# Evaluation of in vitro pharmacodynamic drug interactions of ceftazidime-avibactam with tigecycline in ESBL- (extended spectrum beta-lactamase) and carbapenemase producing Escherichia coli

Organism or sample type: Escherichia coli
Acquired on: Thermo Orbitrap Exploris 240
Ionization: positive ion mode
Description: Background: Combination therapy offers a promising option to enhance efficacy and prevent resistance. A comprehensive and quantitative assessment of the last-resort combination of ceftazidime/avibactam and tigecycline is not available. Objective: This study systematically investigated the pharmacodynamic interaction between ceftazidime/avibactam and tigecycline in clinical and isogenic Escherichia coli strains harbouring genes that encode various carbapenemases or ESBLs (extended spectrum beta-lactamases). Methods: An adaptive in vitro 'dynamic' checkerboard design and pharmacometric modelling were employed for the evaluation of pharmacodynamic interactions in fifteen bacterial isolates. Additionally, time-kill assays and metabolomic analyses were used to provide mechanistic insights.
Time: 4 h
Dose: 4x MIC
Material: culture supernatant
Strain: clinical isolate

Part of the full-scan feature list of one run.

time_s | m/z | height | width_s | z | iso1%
62 | 171.1490 | 9.2e5 | 19 | - | -
62 | 337.2231 | 7.8e5 | 11 | - | -
62 | 548.2836 | 7.5e5 | 7 | - | -
62 | 691.4354 | 6.8e5 | 6 | - | -
62 | 246.1826 | 6.7e5 | 12 | - | -
62 | 641.4225 | 6.5e5 | 11 | 1 | 38
62 | 679.4363 | 5.5e5 | 16 | - | -
62 | 536.3049 | 5.3e5 | 10 | - | -
62 | 268.1290 | 5.3e5 | 9 | - | -
62 | 629.4226 | 5.2e5 | 12 | - | -
62 | 677.4203 | 4.9e5 | 12 | - | -
62 | 441.2341 | 4.9e5 | 15 | - | -
63 | 314.2072 | 3.9e6 | 19 | 1 | 15
63 | 338.2047 | 2.8e6 | 12 | 1 | 15
63 | 199.1439 | 2.6e6 | 11 | 1 | 9
63 | 120.0806 | 1.6e6 | 4 | - | -
63 | 354.1786 | 1.5e6 | 15 | - | -
63 | 336.1916 | 1.4e6 | 20 | 1 | 22
63 | 631.4381 | 1.0e6 | 7 | 1 | 35
63 | 665.4202 | 8.2e5 | 7 | - | -
63 | 653.4209 | 7.0e5 | 6 | 1 | 41
64 | 101.0789 | 2.3e6 | 24 | - | -
66 | 120.0806 | 1.2e6 | 19 | - | -
66 | 263.1424 | 7.6e5 | 13 | - | -
66 | 245.1781 | 6.0e5 | 11 | - | -
67 | 544.3699 | 7.8e5 | 15 | - | -
71 | 154.0861 | 2.4e6 | 6 | - | -
71 | 155.0813 | 1.6e6 | 19 | 1 | 9
72 | 131.1177 | 6.7e5 | 32 | - | -
73 | 104.0705 | 1.3e6 | 97 | - | -
74 | 76.0391 | 6.1e5 | 118 | - | -
80 | 594.3970 | 5.9e5 | 25 | - | -
84 | 299.2326 | 6.6e5 | 5 | - | -
85 | 354.2384 | 8.4e5 | 5 | - | -
85 | 347.2326 | 6.0e5 | 6 | 1 | 20
86 | 315.2275 | 9.3e5 | 5 | - | -
87 | 341.2068 | 6.2e5 | 5 | - | -
87 | 362.2047 | 5.0e5 | 5 | - | -
88 | 340.2228 | 4.7e6 | 5 | 1 | 18
88 | 370.2697 | 2.2e6 | 6 | 1 | 20
88 | 297.2169 | 2.0e6 | 5 | 1 | 18
88 | 252.1474 | 7.8e5 | 24 | - | -
89 | 154.0861 | 5.3e6 | 13 | 1 | 9
89 | 327.1911 | 1.3e6 | 5 | 1 | 18
89 | 400.2803 | 6.0e5 | 4 | - | -
89 | 283.2013 | 5.1e5 | 6 | - | -
90 | 304.2995 | 3.6e6 | 29 | 1 | 22
90 | 301.2119 | 2.8e6 | 6 | 1 | 19
90 | 398.2283 | 5.0e5 | 6 | - | -
90 | 282.1809 | 2.0e6 | 4 | - | -
90 | 313.1544 | 5.2e5 | 5 | - | -
91 | 154.0861 | 5.1e6 | 5 | 1 | 10
91 | 356.2541 | 3.2e6 | 5 | 1 | 19
91 | 325.1755 | 2.3e6 | 5 | - | -
91 | 195.1126 | 2.0e6 | 5 | 1 | 13
91 | 365.1856 | 1.6e6 | 4 | 1 | 24
91 | 467.3224 | 1.4e6 | 4 | 1 | 24
91 | 112.1119 | 9.2e5 | 5 | - | -
91 | 147.1126 | 8.3e5 | 72 | - | -
91 | 386.2646 | 6.8e5 | 5 | - | -
92 | 331.2013 | 4.2e6 | 4 | 1 | 21
92 | 368.2541 | 4.2e6 | 4 | 1 | 19
92 | 144.1017 | 3.7e6 | 5 | 1 | 8
92 | 287.1962 | 3.5e6 | 5 | 1 | 15
92 | 268.1653 | 9.6e5 | 4 | - | -
92 | 239.1488 | 5.9e5 | 6 | - | -
92 | 317.1855 | 5.8e5 | 4 | - | -
92 | 352.2227 | 5.3e5 | 6 | - | -
93 | 191.1541 | 4.4e6 | 4 | - | -
93 | 323.1421 | 2.2e6 | 3 | - | -
93 | 453.3068 | 2.0e6 | 5 | 1 | 22
93 | 202.0861 | 2.0e6 | 3 | - | -
93 | 363.2275 | 1.9e6 | 5 | 1 | 23
93 | 294.1809 | 1.9e6 | 4 | - | -
93 | 311.1598 | 1.7e6 | 4 | - | -
93 | 312.1915 | 1.6e6 | 6 | 1 | 12
93 | 297.0867 | 1.4e6 | 3 | - | -
93 | 359.1598 | 1.3e6 | 3 | - | -
93 | 397.2116 | 1.2e6 | 4 | - | -
93 | 349.2119 | 1.1e6 | 5 | 1 | 10
93 | 181.1334 | 9.7e5 | 6 | - | -
93 | 372.2489 | 9.2e5 | 4 | - | -
93 | 339.1700 | 7.9e5 | 6 | - | -
93 | 195.1225 | 7.8e5 | 9 | - | -
93 | 335.1962 | 7.7e5 | 7 | - | -
93 | 384.2491 | 6.7e5 | 5 | - | -
93 | 179.1541 | 5.2e5 | 4 | - | -
94 | 275.1424 | 6.6e6 | 4 | - | -
94 | 178.0683 | 5.8e6 | 4 | 1 | 11
94 | 132.1017 | 5.3e6 | 7 | - | -
94 | 192.1018 | 5.1e6 | 4 | - | -
94 | 213.1232 | 4.2e6 | 4 | 1 | 9
94 | 243.1701 | 3.2e6 | 4 | 1 | 14
94 | 274.2738 | 3.0e6 | 3 | - | -
94 | 261.1230 | 2.8e6 | 4 | - | -
94 | 177.1385 | 2.3e6 | 4 | - | -
94 | 358.2333 | 1.7e6 | 4 | - | -
94 | 273.1807 | 1.5e6 | 10 | - | -
94 | 370.2334 | 1.3e6 | 4 | - | -
94 | 239.1389 | 1.0e6 | 10 | - | -
